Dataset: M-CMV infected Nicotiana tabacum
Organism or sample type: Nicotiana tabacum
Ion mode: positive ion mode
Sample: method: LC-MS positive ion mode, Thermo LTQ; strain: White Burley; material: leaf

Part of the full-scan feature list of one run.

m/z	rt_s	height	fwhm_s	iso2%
167.0	230	4.9e4	3	-
172.2	230	4.2e4	2	-
299.1	230	3.4e4	2	-
534.2	230	2.4e4	2	-
300.2	230	2.1e4	2	-
312.9	230	1.8e4	2	-
612.6	230	1.5e4	3	-
283.2	230	1.5e4	3	-
423.3	230	1.4e4	2	-
371.2	230	2.8e4	4	-
370.5	230	1.2e4	2	-
298.2	230	1.1e4	7	-
518.2	230	1.0e4	4	-
185.1	231	4.6e4	24	-
251.2	231	1.4e4	2	-
273.2	231	1.3e4	2	-
263.3	231	1.5e4	4	-
241.2	231	1.4e4	4	-
378.1	232	3.1e4	2	-
361.3	232	2.4e4	2	-
377.2	232	2.2e4	2	-
376.1	232	2.0e4	3	-
360.3	232	1.9e4	3	-
258.2	232	1.8e4	4	-
379.2	232	1.7e4	2	-
383.4	232	1.6e4	3	-
345.3	232	1.5e4	2	-
382.4	232	1.4e4	2	-
359.3	232	1.2e4	3	-
362.3	232	1.2e4	3	-
341.3	232	1.2e4	2	-
406.2	232	1.2e4	5	-
517.4	232	9.8e3	4	-
319.1	232	4.9e4	2	-
239.2	232	2.4e4	3	-
259.2	232	2.2e4	2	-
387.6	232	2.0e4	4	-
188.1	232	1.6e4	22	-
237.2	232	1.5e4	13	-
253.3	232	1.2e4	8	-
388.0	232	4.3e4	2	-
393.3	232	4.0e4	2	-
389.3	232	3.8e4	1	-
390.5	232	2.5e4	3	-
445.5	233	2.8e4	2	24
397.4	233	2.0e4	3	-
335.2	233	9.7e3	3	-
843.5	233	2.2e4	2	-
823.3	234	3.9e4	2	16
352.0	234	2.5e4	2	-
303.5	234	2.2e4	9	-
554.4	234	1.8e4	3	-
520.2	234	1.4e4	2	-
845.6	234	1.4e4	2	-
472.8	234	3.1e4	3	-
510.3	234	1.8e4	2	-
402.1	234	1.5e4	2	-
231.4	234	1.3e4	8	-
610.0	234	1.2e4	4	-
559.1	234	9.8e3	3	-
768.2	235	2.9e4	2	-
372.5	235	2.6e4	2	-
501.3	235	2.5e4	2	27
495.3	235	1.2e4	2	-
463.2	235	9.8e3	2	-
476.5	235	3.6e4	2	-
477.5	235	2.4e4	2	-
473.4	235	2.3e4	5	-
415.4	235	2.2e4	3	-
250.1	235	1.7e4	2	-
193.2	235	1.9e4	2	-
517.8	235	9.3e3	3	-
233.2	236	5.2e4	2	-
467.6	236	2.7e4	4	-
293.4	236	1.9e4	2	-
519.2	236	1.9e4	2	-
363.3	236	1.4e4	4	-
541.5	236	1.2e4	3	-
419.5	236	9.7e3	3	-
569.3	236	8.9e3	3	-
414.3	237	2.4e4	2	-
362.1	237	2.3e4	2	-
341.3	237	1.4e4	3	-
131.1	237	9.9e3	35	-
405.2	237	9.8e3	5	-
342.3	237	9.7e3	3	-
469.3	237	1.0e4	3	-
355.3	238	4.2e4	2	-
451.2	238	4.0e4	2	-
356.3	238	3.2e4	2	-
351.1	238	2.7e4	2	-
357.3	238	2.4e4	2	-
333.3	238	2.3e4	2	-
316.2	238	1.8e4	3	-
317.2	238	1.7e4	2	-
340.3	238	1.3e4	3	-
339.4	238	1.3e4	4	-
606.4	238	1.0e4	2	-
334.3	238	9.7e3	3	-
238.2	238	3.4e4	2	-
